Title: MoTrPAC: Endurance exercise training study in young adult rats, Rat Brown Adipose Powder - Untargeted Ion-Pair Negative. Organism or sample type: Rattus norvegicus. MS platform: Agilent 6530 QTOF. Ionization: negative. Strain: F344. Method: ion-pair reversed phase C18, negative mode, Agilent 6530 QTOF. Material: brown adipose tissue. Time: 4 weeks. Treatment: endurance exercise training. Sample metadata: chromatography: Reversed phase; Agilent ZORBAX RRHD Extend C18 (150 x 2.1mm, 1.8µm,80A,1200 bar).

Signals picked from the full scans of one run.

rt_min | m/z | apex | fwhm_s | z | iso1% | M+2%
0.32 | 310.204 | 1.2e4 | 6 | 1 | 19 | -
1.02 | 523.016 | 1.9e4 | 3 | - | - | -
1.07 | 567.032 | 7.3e4 | 10 | - | - | -
1.07 | 585.006 | 2.9e4 | 10 | 1 | 16 | -
1.07 | 763.999 | 2.1e4 | 9 | - | - | -
1.07 | 666.016 | 1.8e4 | 9 | - | - | -
1.07 | 748.024 | 1.6e4 | 9 | - | - | -
1.07 | 823.008 | 1.5e4 | 6 | - | - | -
1.07 | 142.027 | 1.4e4 | 7 | - | - | -
1.07 | 405.019 | 1.3e4 | 10 | - | - | -
1.07 | 936.964 | 1.2e4 | 4 | - | - | -
1.07 | 854.958 | 1.2e4 | 4 | - | - | -
1.08 | 1025.991 | 1.0e4 | 7 | - | - | -
1.10 | 598.982 | 1.8e5 | 7 | 1 | 16 | 24
1.10 | 696.963 | 1.7e5 | 10 | 1 | 17 | -
1.10 | 680.989 | 1.5e5 | 9 | - | - | -
1.10 | 418.994 | 1.5e5 | 7 | 1 | 13 | 16
1.10 | 614.957 | 1.5e5 | 7 | 1 | 15 | 31
1.10 | 778.970 | 1.4e5 | 9 | 1 | 22 | 32
1.10 | 516.975 | 1.4e5 | 7 | 1 | 14 | 26
1.10 | 794.945 | 1.3e5 | 7 | 1 | 19 | 40
1.10 | 321.012 | 1.1e5 | 7 | 1 | 10 | 9
1.10 | 712.938 | 1.1e5 | 7 | 1 | 19 | 38
1.10 | 876.951 | 1.0e5 | 9 | 1 | 23 | -
1.10 | 860.976 | 9.1e4 | 9 | 1 | 23 | -
1.10 | 958.958 | 8.0e4 | 7 | 1 | 27 | -
1.10 | 336.987 | 7.7e4 | 7 | 1 | 10 | 16
1.10 | 974.933 | 7.5e4 | 7 | 1 | 29 | -
1.10 | 892.926 | 7.5e4 | 7 | 1 | 24 | 51
1.10 | 810.919 | 6.9e4 | 7 | 1 | 21 | 48
1.10 | 630.931 | 6.4e4 | 7 | - | - | -
1.10 | 1056.940 | 6.0e4 | 7 | - | - | -
1.10 | 156.998 | 5.8e4 | 7 | 1 | 5 | 9
1.10 | 942.983 | 5.7e4 | 10 | 1 | 26 | -
1.10 | 1040.965 | 4.9e4 | 7 | 1 | 36 | -
1.10 | 990.908 | 4.6e4 | 7 | 1 | 29 | -
1.10 | 1072.915 | 4.2e4 | 7 | - | - | -
1.10 | 1154.921 | 3.8e4 | 7 | 1 | 39 | 67
1.10 | 1138.946 | 3.7e4 | 7 | 1 | 38 | -
1.10 | 908.901 | 3.7e4 | 7 | - | - | -
1.10 | 728.912 | 3.7e4 | 7 | - | - | -
1.10 | 239.005 | 3.6e4 | 7 | - | - | -
1.10 | 1058.939 | 3.1e4 | 7 | 1 | 29 | 18
1.10 | 1122.970 | 2.9e4 | 7 | 1 | 39 | -
1.10 | 632.930 | 2.4e4 | 7 | - | - | -
1.10 | 436.967 | 2.4e4 | 7 | - | - | -
1.10 | 502.999 | 2.2e4 | 10 | 1 | 16 | -
1.10 | 534.949 | 2.1e4 | 7 | - | - | -
1.10 | 352.961 | 2.1e4 | 7 | - | - | -
1.10 | 826.894 | 2.1e4 | 7 | - | - | -
1.10 | 910.900 | 1.9e4 | 7 | - | - | -
1.10 | 502.003 | 1.9e4 | 7 | - | - | -
1.10 | 548.924 | 1.4e4 | 7 | - | - | -
1.10 | 1008.884 | 1.2e4 | 5 | - | - | -
1.10 | 798.946 | 1.1e4 | 7 | - | - | -
1.10 | 699.966 | 1.0e4 | 7 | 1 | 64 | -
1.12 | 141.023 | 2.7e5 | 7 | - | - | -
1.12 | 59.016 | 4.6e4 | 11 | - | - | -
1.22 | 220.119 | 8.6e4 | 4 | - | - | -
1.22 | 146.082 | 2.9e4 | 3 | - | - | -
1.23 | 316.117 | 7.4e4 | 5 | - | - | -
1.23 | 242.080 | 3.2e4 | 4 | - | - | -
1.23 | 179.056 | 2.6e4 | 4 | - | - | -
1.23 | 285.113 | 2.1e4 | 3 | - | - | -
1.23 | 104.036 | 1.5e4 | 4 | - | - | -
1.23 | 131.046 | 1.2e4 | 4 | - | - | -
1.23 | 239.077 | 1.1e4 | 4 | - | - | -
1.25 | 410.128 | 8.0e4 | 3 | 1 | 16 | 11
1.25 | 145.062 | 5.4e4 | 4 | 1 | 8 | -
1.25 | 667.230 | 3.7e4 | 3 | 1 | 23 | -
1.25 | 792.245 | 3.2e4 | 3 | - | - | -
1.25 | 214.049 | 3.1e4 | 4 | - | - | -
1.25 | 638.213 | 3.0e4 | 4 | - | - | -
1.25 | 402.165 | 2.1e4 | 4 | - | - | -
1.25 | 917.261 | 2.0e4 | 3 | - | - | -
1.25 | 471.151 | 1.3e4 | 4 | 1 | 13 | -
1.25 | 573.221 | 1.2e4 | 4 | - | - | -
1.25 | 1174.364 | 1.1e4 | 3 | - | - | -
1.26 | 381.111 | 2.0e5 | 6 | 1 | 12 | 6
1.26 | 763.228 | 2.9e4 | 4 | - | - | -
1.26 | 660.157 | 2.8e4 | 4 | - | - | -
1.26 | 888.241 | 2.7e4 | 4 | - | - | -
1.26 | 785.173 | 2.1e4 | 3 | - | - | -
1.26 | 910.187 | 1.7e4 | 3 | - | - | -
1.26 | 1035.203 | 1.5e4 | 3 | 1 | 35 | 32
1.26 | 971.211 | 1.4e4 | 4 | - | - | -
1.26 | 1160.219 | 1.3e4 | 3 | - | - | -
1.26 | 846.194 | 1.1e4 | 4 | - | - | -
1.26 | 1096.225 | 1.1e4 | 4 | 1 | 36 | 41
1.26 | 721.181 | 1.1e4 | 5 | - | - | -
1.28 | 124.008 | 3.1e5 | 8 | 1 | 3 | 5
1.28 | 249.023 | 2.0e5 | 6 | 1 | 6 | 9
1.28 | 499.052 | 1.4e5 | 5 | 1 | 13 | 20
1.28 | 874.097 | 1.1e5 | 4 | 1 | 24 | 35
1.28 | 749.082 | 1.1e5 | 4 | 1 | 21 | 30
1.28 | 631.140 | 1.0e5 | 5 | - | - | -
1.28 | 756.155 | 8.7e4 | 5 | - | - | -
1.28 | 624.067 | 8.3e4 | 4 | 1 | 18 | 25
1.28 | 881.169 | 7.2e4 | 4 | - | - | -
1.28 | 999.111 | 6.6e4 | 4 | 1 | 35 | 47
1.28 | 1131.198 | 6.2e4 | 4 | 1 | 41 | 44
1.28 | 1006.184 | 6.0e4 | 4 | - | - | -
1.28 | 1124.126 | 5.2e4 | 4 | 1 | 39 | 52
1.28 | 506.125 | 4.0e4 | 6 | - | - | -
1.28 | 79.958 | 2.9e4 | 7 | - | - | -
1.28 | 839.123 | 2.3e4 | 4 | 1 | 25 | 25
1.28 | 1008.182 | 2.2e4 | 4 | - | - | -
1.28 | 589.093 | 2.1e4 | 4 | 1 | 17 | 13
1.28 | 758.153 | 2.1e4 | 4 | - | - | -
1.28 | 964.138 | 2.0e4 | 4 | 1 | 28 | 37
1.28 | 883.167 | 2.0e4 | 4 | - | - | -
1.28 | 633.138 | 1.7e4 | 4 | - | - | -
1.28 | 1089.153 | 1.5e4 | 4 | 1 | 36 | 40
1.28 | 714.108 | 1.2e4 | 4 | 1 | 23 | -
1.30 | 880.150 | 5.0e4 | 4 | - | - | -
1.30 | 1012.236 | 2.0e4 | 4 | - | - | -
1.30 | 374.037 | 1.5e4 | 5 | 1 | 10 | 19
1.31 | 630.121 | 7.8e4 | 4 | - | - | -
1.31 | 505.106 | 6.5e4 | 4 | - | - | -
1.31 | 755.135 | 4.2e4 | 4 | - | - | -
1.31 | 636.175 | 4.2e4 | 4 | - | - | -
1.31 | 886.205 | 3.6e4 | 4 | - | - | -
1.31 | 637.192 | 3.2e4 | 4 | - | - | -
1.31 | 887.221 | 3.1e4 | 4 | - | - | -
1.31 | 364.093 | 2.5e4 | 6 | 1 | 16 | -
1.31 | 762.208 | 2.3e4 | 4 | - | - | -
1.31 | 761.190 | 1.7e4 | 3 | - | - | -
1.31 | 1011.218 | 1.4e4 | 4 | - | - | -
1.31 | 380.091 | 1.4e4 | 4 | - | - | -
1.31 | 1018.289 | 1.1e4 | 4 | - | - | -
1.31 | 768.262 | 1.1e4 | 3 | - | - | -
1.33 | 367.106 | 4.3e4 | 4 | - | - | -
1.33 | 427.127 | 2.7e4 | 4 | - | - | -
1.33 | 511.161 | 2.4e4 | 4 | - | - | -
1.33 | 387.165 | 1.9e4 | 4 | 1 | 16 | -
1.33 | 643.249 | 1.2e4 | 4 | - | - | -
1.33 | 708.222 | 1.2e4 | 3 | - | - | -
1.35 | 452.139 | 5.2e4 | 4 | 1 | 17 | 11
1.35 | 130.063 | 3.8e4 | 4 | 1 | 6 | -
1.35 | 88.041 | 2.9e4 | 5 | - | - | -
1.35 | 397.117 | 2.0e4 | 4 | 1 | 16 | -
1.35 | 327.124 | 1.2e4 | 4 | - | - | -
1.38 | 457.170 | 2.1e4 | 3 | - | - | -
1.38 | 125.018 | 1.8e4 | 4 | - | - | -
1.38 | 353.096 | 1.7e4 | 4 | - | - | -
1.41 | 369.101 | 1.6e4 | 4 | - | - | -
1.43 | 140.012 | 3.5e4 | 5 | - | - | -
1.43 | 116.072 | 2.4e4 | 6 | - | - | -
1.43 | 78.960 | 1.1e4 | 18 | - | - | -
1.43 | 323.078 | 1.0e4 | 5 | 1 | 15 | -
1.58 | 980.016 | 3.1e5 | 4 | 1 | 22 | 5
1.58 | 1037.930 | 4.5e4 | 4 | 1 | 30 | 8
1.58 | 982.992 | 2.9e4 | 4 | 1 | 23 | -
1.58 | 955.972 | 1.2e4 | 4 | 1 | 26 | 29
1.75 | 111.020 | 1.5e4 | 9 | 1 | 9 | -
1.81 | 148.044 | 1.3e4 | 8 | 1 | 10 | -
1.81 | 306.033 | 1.0e4 | 9 | - | - | -
1.85 | 226.084 | 1.0e4 | 10 | 1 | 16 | -
1.88 | 141.017 | 1.3e4 | 26 | - | - | -
2.00 | 381.010 | 1.4e4 | 20 | 1 | 13 | -
2.03 | 217.004 | 2.5e4 | 24 | 1 | 15 | -
2.03 | 463.013 | 1.1e4 | 19 | - | - | -
2.05 | 135.031 | 1.1e4 | 12 | - | - | -
2.06 | 234.976 | 1.3e4 | 31 | - | - | -
2.08 | 299.007 | 1.3e4 | 25 | 1 | 13 | -
2.20 | 180.067 | 2.1e4 | 8 | 1 | 11 | -
2.20 | 333.143 | 1.1e4 | 7 | 1 | 19 | -
2.21 | 283.164 | 1.0e4 | 7 | - | - | -
2.26 | 151.026 | 4.9e4 | 13 | 1 | 7 | -
2.35 | 370.080 | 1.3e4 | 24 | - | - | -
2.36 | 288.077 | 1.5e4 | 23 | - | - | -
2.38 | 441.153 | 1.4e4 | 10 | 1 | 22 | -
2.40 | 283.164 | 3.6e4 | 7 | 1 | 13 | -
2.40 | 436.243 | 2.4e4 | 6 | 1 | 17 | -
2.40 | 130.088 | 2.4e4 | 8 | - | - | -
2.40 | 289.184 | 1.9e4 | 6 | - | - | -
2.40 | 359.150 | 1.8e4 | 9 | 1 | 19 | -
2.40 | 430.224 | 1.6e4 | 7 | 1 | 25 | -
2.40 | 365.169 | 1.6e4 | 9 | 1 | 14 | -
2.40 | 380.177 | 1.5e4 | 8 | 1 | 15 | -
2.40 | 589.319 | 1.4e4 | 6 | 1 | 22 | -
2.40 | 518.246 | 1.3e4 | 8 | 1 | 19 | -
2.40 | 447.172 | 1.2e4 | 9 | - | - | -
2.41 | 374.157 | 5.9e4 | 7 | 1 | 19 | 5
2.41 | 130.945 | 1.6e4 | 17 | 1 | 15 | -
2.41 | 117.929 | 1.5e4 | 14 | - | - | -
2.41 | 212.091 | 1.3e4 | 12 | - | - | -
2.41 | 512.227 | 1.2e4 | 9 | 1 | 24 | -
2.41 | 442.262 | 1.2e4 | 7 | - | - | -
2.41 | 99.926 | 1.0e4 | 15 | - | - | -
2.43 | 243.063 | 7.6e4 | 12 | 1 | 12 | 3
2.43 | 396.139 | 1.5e4 | 10 | 1 | 24 | -
2.45 | 116.929 | 1.1e5 | 15 | - | - | -
2.46 | 487.132 | 1.1e4 | 12 | 1 | 22 | -
2.48 | 325.066 | 1.5e4 | 8 | - | - | -
2.50 | 359.003 | 1.4e4 | 9 | 1 | 17 | 82
2.55 | 141.017 | 9.9e3 | 24 | - | - | -
2.58 | 299.006 | 1.1e4 | 22 | - | - | -
2.61 | 217.003 | 2.2e4 | 28 | 1 | 8 | -
2.61 | 234.976 | 1.1e4 | 33 | - | - | -
2.63 | 381.009 | 1.2e4 | 21 | 1 | 15 | -
3.63 | 535.154 | 1.1e4 | 7 | 1 | 31 | -
3.64 | 267.074 | 2.3e4 | 9 | 1 | 14 | -
3.74 | 245.972 | 1.4e4 | 8 | 1 | 23 | -
3.74 | 183.971 | 1.3e4 | 5 | 1 | 15 | -
3.74 | 331.047 | 1.3e4 | 8 | 1 | 13 | -
3.78 | 315.081 | 2.1e4 | 9 | 1 | 16 | -
3.79 | 146.046 | 4.2e4 | 11 | 1 | 7 | -
3.86 | 116.929 | 3.2e4 | 10 | - | - | -
3.88 | 267.074 | 2.3e4 | 8 | 1 | 13 | -
4.03 | 980.017 | 2.7e5 | 4 | 1 | 23 | 4
4.03 | 1037.930 | 8.1e4 | 4 | 1 | 34 | -
4.03 | 1051.945 | 1.8e4 | 3 | 1 | 36 | -
4.03 | 1079.942 | 1.2e4 | 5 | - | - | -
4.03 | 158.939 | 1.1e4 | 26 | 1 | 18 | -
4.04 | 217.003 | 1.4e4 | 26 | 1 | 11 | -
4.31 | 132.030 | 1.0e4 | 6 | - | - | -
4.39 | 167.021 | 1.6e4 | 8 | 1 | 9 | -
4.96 | 547.121 | 6.0e4 | 11 | 1 | 19 | 6
4.96 | 428.027 | 1.7e4 | 10 | - | - | -
4.97 | 487.100 | 5.2e4 | 10 | 1 | 19 | 4
4.97 | 605.036 | 1.7e4 | 11 | 1 | 31 | 10
4.97 | 569.103 | 1.3e4 | 10 | 1 | 18 | -
5.12 | 217.003 | 1.2e4 | 70 | - | - | -
5.17 | 425.081 | 3.0e4 | 8 | 1 | 37 | 13
5.31 | 445.054 | 7.4e4 | 8 | 1 | 16 | -
5.34 | 679.194 | 1.3e4 | 7 | 1 | 28 | -
5.39 | 333.060 | 4.6e4 | 5 | 1 | 10 | 3
5.39 | 291.989 | 9.9e3 | 76 | - | - | -
5.56 | 547.084 | 1.6e5 | 5 | 1 | 15 | 5
5.56 | 273.038 | 1.5e5 | 5 | 1 | 8 | 2
5.56 | 372.964 | 4.0e4 | 5 | - | - | -
5.56 | 843.111 | 2.7e4 | 5 | 1 | 32 | -
5.56 | 569.065 | 2.5e4 | 5 | 1 | 15 | -
5.56 | 599.996 | 1.3e4 | 5 | 1 | 21 | -
5.56 | 355.041 | 1.3e4 | 7 | 1 | 9 | -
5.56 | 445.992 | 1.0e4 | 5 | - | - | -
5.57 | 473.002 | 1.3e4 | 5 | 1 | 22 | -
5.62 | 158.939 | 1.3e4 | 76 | - | - | -
5.69 | 435.959 | 1.9e4 | 7 | 1 | 22 | -
5.69 | 347.026 | 1.5e4 | 7 | 1 | 25 | -
5.71 | 440.106 | 1.4e5 | 5 | 1 | 20 | 4
5.71 | 173.009 | 6.0e4 | 6 | 1 | 11 | -
5.71 | 511.028 | 4.0e4 | 6 | 1 | 24 | 5
5.71 | 142.999 | 2.6e4 | 7 | 1 | 7 | -
5.71 | 129.020 | 2.1e4 | 6 | - | - | -
5.71 | 493.018 | 1.8e4 | 7 | 1 | 27 | -
5.71 | 112.988 | 1.1e4 | 6 | - | - | -
5.71 | 496.026 | 1.0e4 | 7 | 1 | 25 | 35
5.71 | 99.009 | 1.0e4 | 7 | - | - | -
5.71 | 366.015 | 9.9e3 | 5 | - | - | -
5.72 | 134.047 | 1.4e5 | 6 | 1 | 7 | -
5.72 | 326.111 | 1.0e5 | 6 | 1 | 13 | -
5.72 | 266.090 | 5.3e4 | 6 | 1 | 13 | -
5.72 | 533.186 | 4.1e4 | 5 | 1 | 24 | -
5.72 | 586.098 | 3.6e4 | 6 | 1 | 30 | 7
5.72 | 439.044 | 3.3e4 | 7 | 1 | 18 | 5
5.72 | 116.929 | 1.8e4 | 14 | 1 | 14 | -
5.72 | 380.030 | 1.1e4 | 6 | 1 | 26 | 103
5.87 | 310.204 | 1.8e4 | 5 | 1 | 18 | -
5.89 | 59.015 | 1.8e4 | 5 | - | - | -
5.92 | 245.044 | 5.5e4 | 5 | 1 | 8 | 3
5.92 | 344.969 | 1.2e4 | 4 | - | - | -
5.92 | 491.095 | 1.1e4 | 4 | - | - | -
5.94 | 147.031 | 1.1e4 | 9 | 1 | 9 | -
5.94 | 465.970 | 1.0e4 | 4 | 1 | 30 | -
5.95 | 639.765 | 3.0e4 | 4 | 1 | 4 | -
5.95 | 191.021 | 2.3e4 | 10 | 1 | 8 | -
5.95 | 541.788 | 2.2e4 | 4 | 1 | 5 | -
5.95 | 443.813 | 1.5e4 | 3 | 1 | 11 | -
5.95 | 582.067 | 1.2e4 | 5 | 1 | 16 | -
5.95 | 298.024 | 1.1e4 | 5 | 1 | 10 | -
5.95 | 888.629 | 1.0e4 | 3 | - | - | -
5.97 | 194.948 | 7.9e4 | 6 | - | - | -
5.97 | 96.971 | 5.7e4 | 6 | - | - | -
5.97 | 176.937 | 3.4e4 | 6 | - | - | -
5.97 | 78.960 | 1.9e4 | 6 | - | - | -
5.97 | 624.802 | 1.4e4 | 6 | - | - | -
5.99 | 292.924 | 3.7e4 | 6 | - | - | -
5.99 | 390.901 | 2.0e4 | 6 | - | - | -
6.00 | 314.906 | 1.9e4 | 7 | - | - | -
6.00 | 412.883 | 1.7e4 | 7 | - | - | -
6.00 | 526.825 | 1.4e4 | 8 | - | - | -
6.00 | 630.819 | 1.3e4 | 6 | - | - | -
6.02 | 532.842 | 1.2e4 | 7 | - | - | -
6.02 | 744.760 | 1.2e4 | 7 | - | - | -
6.05 | 135.895 | 1.8e4 | 14 | - | - | -
6.07 | 134.895 | 1.3e5 | 14 | - | - | -
6.07 | 136.892 | 4.4e4 | 14 | - | - | -
6.32 | 259.023 | 2.0e4 | 7 | 1 | 7 | -
6.35 | 519.052 | 1.9e4 | 7 | 1 | 18 | 5
6.42 | 307.035 | 1.3e4 | 9 | 1 | 14 | -
6.44 | 980.016 | 1.8e5 | 4 | 1 | 23 | 5
6.44 | 1010.027 | 1.3e5 | 4 | 1 | 22 | 4
6.44 | 955.972 | 7.2e4 | 4 | 1 | 23 | 36
6.44 | 89.025 | 1.9e4 | 10 | 1 | 6 | -
6.44 | 1051.945 | 1.8e4 | 4 | 1 | 35 | 12
6.44 | 1037.931 | 1.8e4 | 4 | 1 | 32 | 10
6.44 | 201.038 | 1.6e4 | 6 | - | - | -
6.44 | 419.048 | 1.2e4 | 7 | 1 | 16 | 7
6.59 | 289.033 | 1.8e4 | 7 | 1 | 11 | -
6.60 | 265.043 | 1.3e4 | 7 | - | - | -
6.62 | 116.929 | 2.3e4 | 13 | - | - | -
6.62 | 96.970 | 1.3e4 | 9 | - | - | -
6.64 | 203.083 | 2.8e4 | 6 | 1 | 15 | 29
6.64 | 361.072 | 1.0e4 | 6 | 1 | 28 | 47
6.65 | 130.945 | 1.0e4 | 14 | - | - | -
6.67 | 217.003 | 1.4e4 | 16 | - | - | -
6.70 | 350.978 | 1.3e4 | 5 | - | - | -
6.72 | 462.977 | 1.7e4 | 9 | - | - | -
6.72 | 386.985 | 1.3e4 | 10 | - | - | -
6.75 | 343.021 | 8.3e5 | 5 | 1 | 8 | 3
6.75 | 171.007 | 3.9e5 | 7 | 1 | 4 | 1
6.75 | 537.016 | 1.5e5 | 7 | 1 | 11 | 5
6.75 | 709.030 | 8.9e4 | 5 | 1 | 15 | 7
6.75 | 78.960 | 5.3e4 | 7 | - | - | -
6.75 | 903.025 | 4.7e4 | 5 | 1 | 21 | 11
6.75 | 515.034 | 4.0e4 | 5 | - | - | -
6.75 | 1091.004 | 2.6e4 | 5 | 1 | 38 | 15
6.75 | 897.008 | 2.4e4 | 5 | 1 | 20 | 8
6.75 | 1097.020 | 1.9e4 | 7 | 1 | 26 | 12
6.75 | 552.983 | 1.9e4 | 8 | 1 | 10 | -
6.75 | 440.990 | 1.6e4 | 7 | 1 | 13 | -
6.75 | 724.996 | 1.5e4 | 7 | 1 | 18 | 8
6.75 | 1069.021 | 1.4e4 | 5 | 1 | 24 | -
6.75 | 918.992 | 1.3e4 | 7 | 1 | 14 | 11
6.75 | 1075.038 | 1.3e4 | 5 | 1 | 29 | 13
6.75 | 925.007 | 1.1e4 | 8 | - | - | -
6.77 | 365.003 | 8.9e4 | 9 | 1 | 8 | 3
6.77 | 731.012 | 2.8e4 | 7 | 1 | 14 | 7
6.77 | 558.998 | 1.8e4 | 10 | 1 | 14 | -
6.77 | 472.063 | 1.3e4 | 6 | 1 | 17 | -
6.77 | 398.941 | 1.2e4 | 7 | - | - | -
6.77 | 742.968 | 1.1e4 | 5 | 1 | 23 | 42
6.77 | 570.954 | 1.0e4 | 7 | - | - | -
6.82 | 297.036 | 3.3e4 | 4 | 1 | 9 | -
6.82 | 485.016 | 1.3e4 | 4 | - | - | -
6.82 | 491.032 | 1.2e4 | 4 | - | - | -
6.82 | 330.974 | 1.1e4 | 4 | - | - | -
6.84 | 270.932 | 1.3e4 | 10 | - | - | -
6.84 | 103.041 | 1.1e4 | 4 | - | - | -
6.90 | 965.057 | 1.4e4 | 6 | - | - | -
6.97 | 300.049 | 1.1e4 | 6 | - | - | -
6.99 | 171.007 | 1.1e4 | 6 | - | - | -
7.05 | 217.003 | 1.9e4 | 14 | - | - | -
7.09 | 299.006 | 1.1e4 | 12 | - | - | -
7.12 | 146.966 | 1.5e4 | 10 | - | - | -
7.12 | 116.929 | 1.5e4 | 13 | - | - | -
7.12 | 130.945 | 1.4e4 | 12 | - | - | -
7.12 | 381.010 | 1.0e4 | 12 | 1 | 18 | -
7.12 | 141.017 | 1.0e4 | 13 | - | - | -
7.17 | 834.115 | 1.8e4 | 10 | 1 | 32 | 14
7.17 | 761.080 | 1.8e4 | 10 | - | - | -
7.20 | 662.103 | 1.1e6 | 8 | 1 | 26 | 6
7.20 | 540.055 | 6.5e5 | 8 | 1 | 20 | 4
7.20 | 993.657 | 2.3e5 | 7 | 2 | 80 | -
7.20 | 662.604 | 5.3e4 | 8 | - | - | -
7.20 | 932.633 | 2.1e4 | 7 | 2 | 69 | -
7.22 | 601.078 | 1.7e4 | 8 | 2 | 56 | -
7.25 | 760.077 | 6.3e4 | 10 | - | - | -
7.25 | 1004.647 | 2.6e4 | 10 | 2 | 88 | -
7.25 | 762.029 | 1.9e4 | 10 | 1 | 46 | 15
7.27 | 744.105 | 4.7e4 | 11 | 1 | 28 | 7
7.27 | 684.084 | 3.7e4 | 11 | 1 | 32 | 9
7.27 | 725.097 | 2.1e4 | 12 | 1 | 31 | 9
7.27 | 562.036 | 2.0e4 | 11 | 1 | 20 | -
7.27 | 644.039 | 1.4e4 | 6 | 1 | 23 | 8
7.27 | 612.069 | 1.2e4 | 10 | 2 | 52 | -
7.29 | 747.080 | 1.5e4 | 6 | 1 | 32 | 7
7.32 | 985.153 | 2.0e4 | 7 | 1 | 42 | 14
7.34 | 322.045 | 4.7e4 | 7 | 1 | 13 | -
7.34 | 146.966 | 2.8e4 | 14 | - | - | -
7.34 | 61.989 | 1.8e4 | 38 | - | - | -
7.34 | 1007.134 | 1.5e4 | 6 | 1 | 43 | 12
7.42 | 423.000 | 1.3e4 | 12 | 1 | 20 | -
7.44 | 217.004 | 2.3e4 | 33 | - | - | -
7.44 | 299.007 | 1.4e4 | 16 | 1 | 11 | -
7.45 | 116.929 | 1.4e4 | 31 | 1 | 17 | -
7.52 | 355.006 | 1.3e4 | 5 | - | - | -
7.53 | 229.012 | 1.7e4 | 8 | 1 | 8 | -
7.53 | 481.008 | 1.2e4 | 5 | 1 | 16 | -
7.53 | 459.029 | 1.1e4 | 7 | 1 | 13 | -
7.55 | 350.110 | 1.2e4 | 6 | 1 | 22 | -
7.55 | 311.015 | 9.9e3 | 9 | 1 | 11 | -
7.65 | 130.945 | 1.9e4 | 27 | - | - | -
7.65 | 141.018 | 1.6e4 | 15 | - | - | -
7.67 | 381.010 | 1.4e4 | 17 | - | - | -
7.70 | 423.000 | 1.2e4 | 13 | 1 | 16 | -
7.72 | 214.182 | 1.3e4 | 21 | - | - | -
7.73 | 303.033 | 2.9e4 | 6 | 1 | 16 | -
7.73 | 325.015 | 2.7e4 | 6 | 1 | 11 | 12
7.88 | 493.027 | 5.2e4 | 6 | 1 | 14 | 6
7.88 | 515.009 | 1.2e4 | 6 | 1 | 17 | 11
7.88 | 839.043 | 1.0e4 | 5 | 1 | 26 | 14
7.90 | 323.029 | 3.9e5 | 6 | 1 | 12 | 2
7.90 | 647.065 | 3.5e5 | 6 | 1 | 23 | 6
7.90 | 971.100 | 5.6e4 | 4 | 1 | 32 | 12
7.90 | 408.006 | 5.4e4 | 6 | 1 | 16 | 4
7.90 | 669.046 | 4.6e4 | 6 | 1 | 23 | 7
7.90 | 345.011 | 3.5e4 | 6 | 1 | 12 | -
